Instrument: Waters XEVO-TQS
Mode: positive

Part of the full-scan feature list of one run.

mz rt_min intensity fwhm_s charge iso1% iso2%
402.348 5.64 9.8e6 261 - - -
268.001 5.64 8.9e6 123 - - -
303.524 5.64 8.8e6 133 - - -
140.183 5.69 1.2e7 108 - - -
487.795 5.69 7.2e6 60 - - -
267.873 5.69 7.1e6 38 - - -
750.600 5.69 6.4e6 19 - - -
488.435 5.69 5.5e6 28 - - -
584.059 5.75 7.1e6 60 - - -
267.809 5.75 6.7e6 73 - - -
488.051 5.75 6.4e6 28 - - -
460.465 5.75 6.3e6 38 - - -
750.984 5.75 5.8e6 16 - - -
487.987 5.75 5.2e6 19 - - -
139.479 5.80 1.0e7 85 - - -
758.409 5.80 1.0e7 82 - - -
267.937 5.80 8.1e6 127 - - -
460.337 5.80 7.3e6 117 - - -
684.675 5.80 6.7e6 63 - - -
459.889 5.85 9.1e6 95 - - -
758.473 5.85 8.0e6 101 - - -
570.426 5.85 6.7e6 41 - - -
387.627 5.85 6.7e6 63 - - -
139.543 5.91 1.2e7 104 - - -
388.395 5.91 1.2e7 168 - - -
683.459 5.91 8.6e6 89 - - -
326.438 5.91 6.2e6 28 - - -
488.179 5.91 5.6e6 19 - - -
139.863 5.96 1.6e7 95 - - -
758.025 5.96 8.9e6 79 - - -
759.369 5.96 8.0e6 92 - - -
683.523 5.96 7.8e6 92 - - -
570.170 5.96 7.5e6 95 - - -
759.241 5.96 6.9e6 79 - - -
799.180 5.96 6.1e6 51 - - -
683.587 6.01 1.0e7 85 - - -
798.540 6.01 8.1e6 210 - - -
326.182 6.01 7.5e6 123 - - -
759.881 6.01 7.4e6 70 - - -
759.497 6.01 7.3e6 82 - - -
684.803 6.01 6.7e6 63 - - -
750.536 6.01 6.6e6 25 - - -
750.728 6.06 6.4e6 47 - - -
798.924 6.06 5.7e6 16 - - -
683.395 6.12 1.0e7 89 - - -
460.017 6.12 8.2e6 117 - - -
402.412 6.12 7.8e6 155 - - -
759.305 6.12 7.4e6 101 - - -
387.755 6.17 1.1e7 185 - - -
488.243 6.17 6.4e6 32 - - -
150.104 6.17 5.8e6 16 - - -
757.705 6.22 9.7e6 92 - - -
758.537 6.22 8.4e6 98 - - -
268.385 6.22 7.6e6 32 - - -
684.227 6.22 7.4e6 82 - - -
684.483 6.22 6.8e6 54 - - -
683.779 6.28 1.0e7 95 - - -
758.153 6.28 9.2e6 76 - - -
759.945 6.28 7.6e6 79 - - -
760.073 6.28 6.9e6 38 - - -
750.664 6.28 6.7e6 25 - - -
584.315 6.28 6.3e6 57 - - -
684.419 6.28 5.9e6 19 - - -
683.843 6.33 9.9e6 98 - - -
757.961 6.33 9.7e6 92 - - -
683.715 6.33 9.6e6 111 - - -
684.035 6.33 9.5e6 98 - - -
758.665 6.33 9.1e6 111 - - -
758.985 6.33 8.9e6 111 - - -
759.561 6.33 7.2e6 95 - - -
326.246 6.33 6.9e6 60 - - -
326.054 6.33 6.5e6 73 - - -
757.833 6.38 1.1e7 82 - - -
757.513 6.38 9.6e6 82 - - -
758.089 6.38 9.4e6 82 - - -
683.651 6.38 9.4e6 98 - - -
758.729 6.38 8.6e6 158 - - -
758.793 6.38 8.4e6 114 - - -
758.921 6.38 8.4e6 114 - - -
753.544 6.38 7.2e6 22 - - -
760.009 6.38 6.9e6 101 - - -
684.611 6.38 6.8e6 73 - - -
684.547 6.38 6.6e6 60 - - -
606.141 6.38 6.3e6 16 - - -
798.796 6.38 6.2e6 60 - - -
628.158 6.38 5.8e6 35 - - -
268.129 6.43 7.8e6 158 - - -
622.654 6.43 6.9e6 60 - - -
534.519 6.49 8.8e6 44 - - -
758.601 6.49 8.6e6 104 - - -
760.137 6.49 7.5e6 47 - - -
759.625 6.49 7.3e6 76 - - -
758.345 6.49 7.3e6 85 - - -
757.897 6.54 1.0e7 92 - - -
757.641 6.54 1.0e7 92 - - -
684.163 6.54 9.4e6 76 - - -
326.118 6.54 8.1e6 63 - - -
757.321 6.54 7.7e6 73 - - -
684.355 6.54 6.6e6 79 - - -
387.691 6.59 9.5e6 152 - - -
683.971 6.59 9.2e6 95 - - -
490.483 6.59 7.7e6 28 - - -
402.476 6.59 7.5e6 63 - - -
268.321 6.59 7.0e6 44 - - -
684.291 6.59 6.7e6 79 - - -
334.567 6.64 1.4e7 165 - - -
388.459 6.64 1.1e7 172 - - -
759.753 6.64 8.1e6 76 - - -
516.533 6.64 7.9e6 70 - - -
540.087 6.64 7.4e6 44 - - -
584.187 6.64 6.8e6 47 - - -
798.924 6.64 6.0e6 19 - - -
325.990 6.64 6.0e6 79 - - -
666.881 6.64 5.8e6 32 - - -
757.769 6.70 1.1e7 79 - - -
758.857 6.70 9.2e6 108 - - -
401.708 6.70 8.8e6 254 - - -
683.331 6.70 8.2e6 92 - - -
459.761 6.70 8.2e6 117 - - -
758.281 6.70 8.0e6 79 - - -
757.385 6.70 7.4e6 82 - - -
683.907 6.75 1.0e7 95 - - -
757.449 6.75 9.5e6 89 - - -
757.577 6.75 9.4e6 85 - - -
751.048 6.75 8.7e6 38 - - -
684.099 6.75 7.9e6 95 - - -
326.310 6.75 7.0e6 89 - - -
578.746 6.75 6.6e6 22 - - -
562.361 6.75 5.9e6 22 - - -
584.251 6.80 8.1e6 47 - - -
759.177 6.80 7.8e6 101 - - -
239.647 6.80 7.6e6 35 - - -
759.433 6.80 7.4e6 85 - - -
798.604 6.80 7.3e6 89 - - -
267.873 6.80 7.1e6 41 - - -
684.867 6.80 6.5e6 76 - - -
487.795 6.80 6.2e6 13 - - -
665.473 6.80 5.8e6 28 - - -
758.217 6.85 9.3e6 76 - - -
750.600 6.85 8.1e6 76 - - -
750.664 6.85 7.1e6 35 - - -
622.590 6.85 6.6e6 28 - - -
460.401 6.85 5.3e6 25 - - -
798.156 6.91 1.0e7 242 - - -
710.533 6.91 7.5e6 41 - - -
577.466 6.91 7.2e6 22 - - -
584.123 6.91 6.5e6 57 - - -
750.856 6.91 6.4e6 101 - - -
710.597 6.91 6.1e6 25 - - -
359.465 6.96 1.1e7 142 - - -
622.526 6.96 9.8e6 213 - - -
750.920 6.96 8.2e6 66 - - -
606.269 6.96 7.3e6 22 - - -
326.054 7.07 6.2e6 60 - - -
162.777 7.12 1.2e7 13 - - -
162.905 7.12 1.1e7 16 - - -
162.585 7.12 9.1e6 13 - - -
538.935 7.12 6.1e6 13 - - -
162.969 7.17 1.1e7 16 - - -
197.532 7.22 1.5e7 16 - - -
275.170 7.22 1.5e7 16 - - -
274.402 7.22 1.5e7 16 - - -
197.468 7.22 1.4e7 13 - - -
275.234 7.22 1.2e7 16 - - -
274.338 7.22 9.9e6 13 - - -
198.236 7.22 6.7e6 13 - - -
459.889 7.28 6.3e6 25 - - -
582.907 7.28 6.3e6 13 - - -
326.118 7.33 5.8e6 35 - - -
357.929 7.38 6.4e6 60 - - -
757.705 7.44 7.5e6 38 - - -
683.779 7.44 7.4e6 32 - - -
683.523 7.44 7.2e6 32 - - -
750.920 7.44 7.0e6 41 - - -
608.061 7.49 7.3e6 38 - - -
683.971 7.49 6.7e6 32 - - -
666.625 7.49 6.5e6 42 - - -
489.459 7.49 5.7e6 19 - - -
628.222 7.49 4.7e6 25 - - -
490.483 7.54 7.3e6 32 - - -
797.580 7.54 6.9e6 38 - - -
753.544 7.54 6.9e6 76 - - -
757.897 7.54 6.5e6 28 - - -
750.472 7.54 6.5e6 22 - - -
562.169 7.54 6.3e6 38 - - -
758.665 7.54 5.7e6 22 - - -
758.217 7.54 5.6e6 35 - - -
446.256 7.59 1.1e7 232 - - -
754.440 7.59 9.4e6 172 - - -
750.984 7.59 7.4e6 111 - - -
358.249 7.59 7.0e6 28 - - -
584.251 7.59 6.8e6 38 - - -
758.921 7.59 5.7e6 19 - - -
622.910 7.59 5.6e6 16 - - -
490.227 7.65 1.5e7 156 - - -
665.665 7.65 1.2e7 245 - - -
798.028 7.65 1.0e7 223 - - -
754.504 7.65 7.6e6 99 - - -
758.985 7.65 6.8e6 33 - - -
628.094 7.65 6.6e6 19 - - -
139.863 7.65 6.6e6 32 - - -
710.789 7.65 6.5e6 28 - - -
139.735 7.65 6.5e6 19 - - -
606.269 7.65 6.4e6 25 - - -
757.449 7.65 6.1e6 22 - - -
651.776 7.65 5.3e6 33 - - -
757.769 7.70 7.9e6 38 - - -
754.568 7.70 6.2e6 39 - - -
563.833 7.70 6.2e6 35 - - -
652.032 7.70 5.9e6 33 - - -
608.189 7.70 5.6e6 35 - - -
118.293 7.75 1.6e7 134 - - -
446.064 7.75 1.4e7 219 - - -
754.376 7.75 1.0e7 219 - - -
753.608 7.75 9.5e6 204 - - -
750.856 7.75 9.4e6 25 - - -
750.536 7.75 8.6e6 95 - - -
666.561 7.75 7.7e6 95 - - -
584.187 7.75 7.2e6 32 - - -
667.009 7.75 7.1e6 39 - - -
757.833 7.75 7.0e6 32 - - -
751.112 7.75 6.8e6 66 - - -
535.095 7.75 6.7e6 30 - - -
758.537 7.75 6.6e6 28 - - -
562.425 7.75 6.3e6 25 - - -
754.632 7.75 6.0e6 36 - - -
683.907 7.75 6.0e6 42 - - -
607.933 7.75 5.8e6 25 - - -
798.668 7.75 5.7e6 25 - - -
534.839 7.75 5.5e6 28 - - -
117.589 7.80 1.2e7 152 - - -
445.872 7.80 1.1e7 248 - - -
753.800 7.80 1.1e7 226 - - -
118.357 7.80 9.1e6 120 - - -
750.792 7.80 8.5e6 114 - - -
750.664 7.80 7.0e6 35 - - -
401.580 7.80 7.0e6 47 - - -
710.853 7.80 6.7e6 28 - - -
579.002 7.80 6.3e6 42 - - -
757.577 7.80 6.0e6 39 - - -
489.907 7.86 1.5e7 213 - - -
362.601 7.86 1.2e7 168 - - -
750.728 7.86 8.1e6 92 - - -
268.001 7.86 6.3e6 22 - - -
540.343 7.86 5.9e6 23 - - -
623.166 7.86 5.7e6 16 - - -
358.313 7.86 5.3e6 33 - - -
710.213 7.91 1.4e7 121 - - -
710.277 7.91 1.2e7 238 - - -
578.426 7.91 1.2e7 235 - - -
445.808 7.91 1.2e7 219 - - -
710.469 7.91 8.8e6 210 - - -
579.130 7.91 8.1e6 25 - - -
578.810 7.91 7.8e6 33 - - -
358.185 7.91 7.6e6 74 - - -
710.533 7.91 7.5e6 106 - - -
683.715 7.91 7.3e6 42 - - -
710.917 7.91 6.6e6 23 - - -
607.869 7.91 6.5e6 13 - - -
683.843 7.91 6.1e6 13 - - -
607.741 7.91 6.0e6 26 - - -
628.158 7.91 5.8e6 28 - - -
518.005 7.91 5.6e6 35 - - -
665.921 7.96 1.6e7 143 - - -
665.729 7.96 1.5e7 238 - - -
710.085 7.96 1.5e7 248 - - -
709.765 7.96 1.5e7 162 - - -
666.241 7.96 1.4e7 251 - - -
665.793 7.96 1.4e7 254 - - -
710.341 7.96 1.2e7 226 - - -
754.184 7.96 1.2e7 125 - - -
753.864 7.96 1.2e7 226 - - -
754.056 7.96 1.1e7 131 - - -
710.405 7.96 1.1e7 216 - - -
578.490 7.96 1.0e7 219 - - -
797.836 7.96 9.3e6 128 - - -
651.968 7.96 6.4e6 39 - - -
754.696 7.96 6.3e6 35 - - -
710.725 7.96 5.5e6 26 - - -
666.305 8.02 1.4e7 172 - - -
533.559 8.02 1.4e7 147 - - -
666.369 8.02 1.2e7 134 - - -
753.992 8.02 1.2e7 235 - - -
665.601 8.02 1.1e7 226 - - -
534.455 8.02 1.1e7 223 - - -
534.583 8.02 7.0e6 36 - - -
665.473 8.02 6.6e6 36 - - -
622.846 8.02 6.4e6 93 - - -
578.874 8.02 6.4e6 23 - - -
757.961 8.02 6.3e6 39 - - -
623.230 8.02 5.9e6 68 - - -
240.415 8.14 1.4e7 23 - - -
120.982 8.14 1.1e7 68 - - -
121.046 8.14 8.0e6 90 - - -
120.790 8.19 9.7e6 64 - - -
121.110 8.19 8.8e6 77 - - -
120.854 8.19 8.7e6 99 - - -
120.918 8.19 8.6e6 77 - - -
121.174 8.19 7.8e6 49 - - -
120.726 8.19 7.2e6 41 - - -
149.528 8.24 1.3e7 93 - - -
533.623 8.30 1.5e7 248 - - -
489.715 8.30 1.5e7 137 - - -
754.120 8.30 1.2e7 125 - - -
445.616 8.30 9.9e6 131 - - -
489.523 8.30 9.2e6 131 - - -
709.509 8.30 7.4e6 51 - - -
563.897 8.30 7.1e6 47 - - -
534.647 8.30 6.8e6 96 - - -
357.865 8.30 6.1e6 36 - - -
621.694 8.35 1.6e7 235 - - -
621.630 8.35 1.5e7 159 - - -
150.360 8.35 1.2e7 106 - - -
665.537 8.35 1.1e7 121 - - -
533.495 8.35 1.1e7 207 - - -
401.580 8.35 7.4e6 54 - - -
534.967 8.35 7.3e6 51 - - -
562.041 8.35 7.1e6 47 - - -
665.473 8.35 7.1e6 51 - - -
534.583 8.35 6.9e6 54 - - -
651.904 8.35 6.3e6 25 - - -
606.204 8.35 6.3e6 44 - - -
622.782 8.35 6.3e6 51 - - -
623.038 8.35 6.2e6 64 - - -
622.974 8.35 6.1e6 109 - - -
490.291 8.40 1.4e7 153 - - -
621.566 8.40 1.3e7 134 - - -
621.502 8.40 1.2e7 118 - - -
753.736 8.40 1.1e7 226 - - -
534.519 8.40 9.9e6 115 - - -
622.590 8.40 8.3e6 102 - - -
628.222 8.40 7.9e6 28 - - -
401.644 8.40 7.3e6 57 - - -
623.102 8.40 5.5e6 54 - - -
608.189 8.40 5.3e6 44 - - -
622.462 8.46 9.7e6 229 - - -
445.552 8.46 9.0e6 191 - - -
578.618 8.46 7.1e6 47 - - -
540.343 8.46 7.0e6 54 - - -
563.769 8.46 7.0e6 19 - - -
578.746 8.46 7.0e6 54 - - -
710.597 8.46 6.5e6 51 - - -
710.981 8.46 6.4e6 47 - - -
564.153 8.46 5.7e6 51 - - -
623.166 8.46 5.6e6 51 - - -
577.594 8.51 1.6e7 143 - - -
578.362 8.51 1.4e7 254 - - -
622.334 8.51 1.4e7 251 - - -
577.530 8.51 1.2e7 226 - - -
753.928 8.51 1.2e7 229 - - -
579.130 8.51 7.7e6 28 - - -
578.554 8.51 7.1e6 51 - - -
583.931 8.51 6.8e6 19 - - -
519.990 8.51 5.3e6 32 - - -
754.312 8.56 1.0e7 219 - - -
490.419 8.56 1.0e7 223 - - -
446.384 8.56 9.0e6 143 - - -
797.708 8.56 8.4e6 216 - - -
562.105 8.56 8.1e6 51 - - -
606.141 8.56 7.3e6 54 - - -
584.187 8.56 7.2e6 47 - - -
540.023 8.56 7.0e6 54 - - -
622.718 8.56 6.2e6 44 - - -
622.910 8.56 6.2e6 51 - - -
607.933 8.56 5.9e6 47 - - -
579.002 8.56 5.8e6 41 - - -
628.286 8.56 5.0e6 44 - - -
520.182 8.56 4.6e6 35 - - -
174.618 8.61 1.5e7 22 - - -
666.113 8.61 1.5e7 270 - - -
174.682 8.61 1.4e7 22 - - -
446.192 8.61 1.3e7 128 - - -
622.398 8.61 1.2e7 156 - - -
754.248 8.61 1.2e7 128 - - -
709.573 8.61 1.1e7 219 - - -
175.322 8.61 1.1e7 32 - - -
797.644 8.61 8.3e6 213 - - -
578.874 8.61 7.1e6 51 - - -
628.158 8.61 7.0e6 51 - - -
666.625 8.61 6.8e6 47 - - -
711.045 8.61 6.3e6 47 - - -
564.217 8.61 6.2e6 25 - - -
666.753 8.61 5.7e6 51 - - -
563.641 8.61 5.4e6 25 - - -
583.867 8.61 4.9e6 25 - - -
709.957 8.67 1.6e7 248 - - -
578.298 8.67 1.6e7 251 - - -
710.021 8.67 1.4e7 359 - - -
709.893 8.67 1.4e7 384 - - -
709.701 8.67 1.2e7 226 - - -
518.261 8.67 7.2e6 41 - - -
535.095 8.67 6.3e6 38 - - -
667.073 8.67 6.0e6 35 - - -
150.424 8.67 5.8e6 28 - - -
518.069 8.67 5.8e6 22 - - -
535.031 8.67 5.6e6 32 - - -
710.725 8.67 5.4e6 22 - - -
666.177 8.72 1.5e7 257 - - -
490.355 8.72 1.1e7 134 - - -
445.680 8.72 1.1e7 242 - - -
